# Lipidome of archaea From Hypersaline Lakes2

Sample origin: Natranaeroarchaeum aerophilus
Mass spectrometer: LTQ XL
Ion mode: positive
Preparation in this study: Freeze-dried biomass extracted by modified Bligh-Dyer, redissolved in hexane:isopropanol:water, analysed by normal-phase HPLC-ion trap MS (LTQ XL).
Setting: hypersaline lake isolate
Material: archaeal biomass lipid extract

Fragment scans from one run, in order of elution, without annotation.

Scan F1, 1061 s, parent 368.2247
111.1497	15;
125.0758	11;
179.1165	10;
193.0353	10;
203.1951	10;
207.1803	12;
221.1036	9;
235.1047	7;
237.1588	9;
249.1483	9;
251.1938	8;
263.2395	10;
315.2481	38;
333.2039	98;
349.1243	13;
350.2104	100;
351.2090	90;
366.1133	29

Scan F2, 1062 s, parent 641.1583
133.0560	29;
161.0909	9;
176.9916	37;
221.0433	30;
264.9424	33;
271.1203	34;
309.0576	27;
314.9523	42;
353.0280	27;
371.0577	11;
397.1418	13;
415.1328	9;
421.0856	10;
441.0578	11;
459.0412	100;
460.0674	20;
553.1500	41;
597.0726	39

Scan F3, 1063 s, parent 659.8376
271.1089	2;
276.9965	20;
315.0802	3;
406.1949	15;
459.1612	6;
641.1955	100;
642.1818	34;
643.1156	9

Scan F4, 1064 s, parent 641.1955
133.1060	24;
177.0746	39;
221.0169	28;
265.0293	32;
271.0845	41;
309.0332	34;
314.9818	49;
352.9830	27;
397.0334	14;
415.1435	10;
440.9996	9;
459.0437	100;
460.1917	21;
509.1377	12;
534.9734	10;
553.1826	32;
597.1257	40;
598.1608	10

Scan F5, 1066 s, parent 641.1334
133.0011	27;
177.0950	34;
221.0205	28;
265.1242	38;
271.0370	35;
308.8868	32;
314.9810	46;
353.0175	18;
371.0382	11;
396.9665	13;
415.0895	9;
441.0871	9;
459.1221	100;
460.1623	18;
553.1773	33;
554.2652	10;
597.1959	29;
598.2413	12

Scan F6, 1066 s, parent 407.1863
360.1526	100;
361.1451	25;
362.2022	4

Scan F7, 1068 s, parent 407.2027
360.1646	100;
361.1856	26;
362.2311	4;
405.4443	3

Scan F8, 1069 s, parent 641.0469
133.0533	28;
161.0082	12;
177.1200	33;
221.0560	25;
226.8220	12;
265.0550	44;
271.1142	49;
309.0561	30;
314.9912	56;
352.9763	30;
397.0610	14;
441.1039	15;
459.0887	100;
460.0991	18;
553.1478	43;
597.0903	40;
598.1017	13;
622.7328	16

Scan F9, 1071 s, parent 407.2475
360.0692	100;
361.1748	26;
362.2761	4

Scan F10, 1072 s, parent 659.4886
216.9972	2;
265.0169	2;
271.0741	2;
276.9934	100;
291.0908	3;
315.2030	4;
406.2021	81;
459.1045	8;
460.2716	2;
623.1370	3;
640.1662	4;
641.0900	83;
642.1712	34;
643.1995	9;
657.3347	4

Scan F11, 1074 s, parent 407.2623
360.1152	100;
361.1793	29;
362.1744	3

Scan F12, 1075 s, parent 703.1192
175.0052	20;
177.0275	24;
220.9495	12;
235.0465	17;
265.0717	16;
289.1313	17;
299.0919	12;
309.0179	15;
323.0023	14;
333.1168	100;
334.1762	21;
359.0248	17;
377.0035	34;
535.0460	45;
615.0768	37;
616.0262	14;
659.0974	42;
660.1529	14

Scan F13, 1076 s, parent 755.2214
176.9182	50;
221.0745	37;
264.9965	51;
309.1149	59;
341.0377	73;
352.9955	45;
384.9982	93;
386.0297	16;
397.0602	23;
441.0178	18;
485.1299	20;
503.0892	100;
504.1611	23;
667.1483	63;
668.1755	19;
711.1989	50;
712.2348	21;
736.9506	21

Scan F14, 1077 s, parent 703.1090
174.9743	25;
176.9742	27;
221.0966	12;
235.0600	22;
264.9307	18;
299.1417	11;
309.0291	20;
333.0698	100;
334.2156	20;
353.0005	15;
359.2028	15;
377.1425	50;
535.0126	50;
536.1645	16;
571.1437	12;
615.0383	36;
616.1595	13;
659.1719	35

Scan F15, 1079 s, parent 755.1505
176.9898	37;
220.9976	27;
265.0601	47;
308.9797	47;
341.0726	59;
342.0794	13;
353.0003	41;
385.0511	79;
386.1490	17;
397.1193	23;
441.0104	15;
503.1132	100;
504.0549	20;
535.2399	16;
667.1170	47;
711.2386	49;
712.1672	17;
736.9879	15

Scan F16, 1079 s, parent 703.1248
175.0275	17;
177.0905	25;
221.0797	16;
235.1108	16;
265.0050	17;
309.0620	22;
323.0656	12;
333.2545	100;
334.2636	25;
353.0504	14;
359.0540	17;
377.0812	38;
535.0906	44;
536.0768	12;
615.1823	49;
616.2767	15;
659.1244	44;
660.2205	13

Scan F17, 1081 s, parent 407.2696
360.2102	100;
361.2035	26;
362.2074	4

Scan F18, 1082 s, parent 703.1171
175.0172	16;
177.0407	26;
220.9253	13;
235.0693	13;
254.9787	13;
265.0158	16;
308.9984	25;
323.0381	11;
333.1570	100;
334.1143	19;
353.0550	15;
359.0911	17;
377.0496	40;
534.9988	37;
536.0637	11;
615.0985	41;
659.0751	29;
660.0527	15

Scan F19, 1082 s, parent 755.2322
177.1293	34;
220.9758	25;
265.0376	41;
297.0975	12;
309.0432	38;
340.9944	61;
353.0840	33;
384.9956	83;
386.1752	12;
397.0541	22;
441.1033	11;
503.0970	100;
504.1125	15;
667.1901	48;
668.2933	12;
711.2652	39;
712.2977	13;
737.1448	12

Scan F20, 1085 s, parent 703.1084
174.9910	23;
177.0666	27;
221.0512	15;
235.0771	20;
264.9853	15;
279.0443	15;
309.0726	22;
333.1300	100;
334.2018	19;
352.9542	17;
359.1346	16;
377.0151	40;
421.0334	15;
535.0583	46;
615.1036	45;
616.1672	19;
659.0967	42;
660.1165	14

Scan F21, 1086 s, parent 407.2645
360.0750	100;
361.1675	24;
362.1895	4

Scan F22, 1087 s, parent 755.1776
177.1148	49;
221.0108	31;
264.9918	42;
309.0323	38;
341.0501	78;
353.1686	38;
385.0736	100;
386.0695	18;
397.0236	37;
441.0195	26;
485.0182	19;
503.0849	98;
535.2780	17;
667.2187	52;
668.2108	19;
711.1603	57;
712.1143	21;
736.9499	18

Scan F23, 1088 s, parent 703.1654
175.0205	18;
176.9874	26;
235.0547	13;
264.8755	19;
278.9984	13;
299.2323	14;
309.1321	19;
322.9875	13;
333.1754	100;
334.2466	18;
352.9095	13;
359.1495	20;
376.9858	48;
535.1320	53;
571.1445	13;
615.1362	45;
616.2213	17;
659.1686	35

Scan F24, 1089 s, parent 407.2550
360.1623	100;
361.1618	26;
362.1949	3

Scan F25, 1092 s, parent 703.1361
175.0354	29;
177.1313	30;
221.0296	18;
264.8330	18;
279.0983	18;
309.0484	29;
333.1150	100;
334.2466	26;
353.0826	14;
359.1290	16;
377.1151	48;
447.0768	14;
535.0433	38;
536.2955	16;
615.1107	52;
616.1906	19;
659.0837	40;
660.2880	17

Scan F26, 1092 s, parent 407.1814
360.0797	100;
361.1769	26;
362.2425	4;
407.1762	4

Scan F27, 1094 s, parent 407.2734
360.1917	100;
361.2118	25;
362.1743	3

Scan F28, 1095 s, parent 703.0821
174.9661	16;
177.0829	16;
221.0029	21;
235.0376	15;
255.0731	18;
264.9645	18;
308.9648	20;
333.1317	100;
334.2318	17;
353.0641	18;
359.0566	15;
376.9935	36;
403.2814	14;
535.0361	41;
571.1141	14;
615.1589	43;
616.1999	16;
659.0788	41

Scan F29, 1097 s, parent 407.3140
360.1728	100;
361.2043	25;
362.1367	3

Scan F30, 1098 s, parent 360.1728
359.4875	15;
360.2093	100
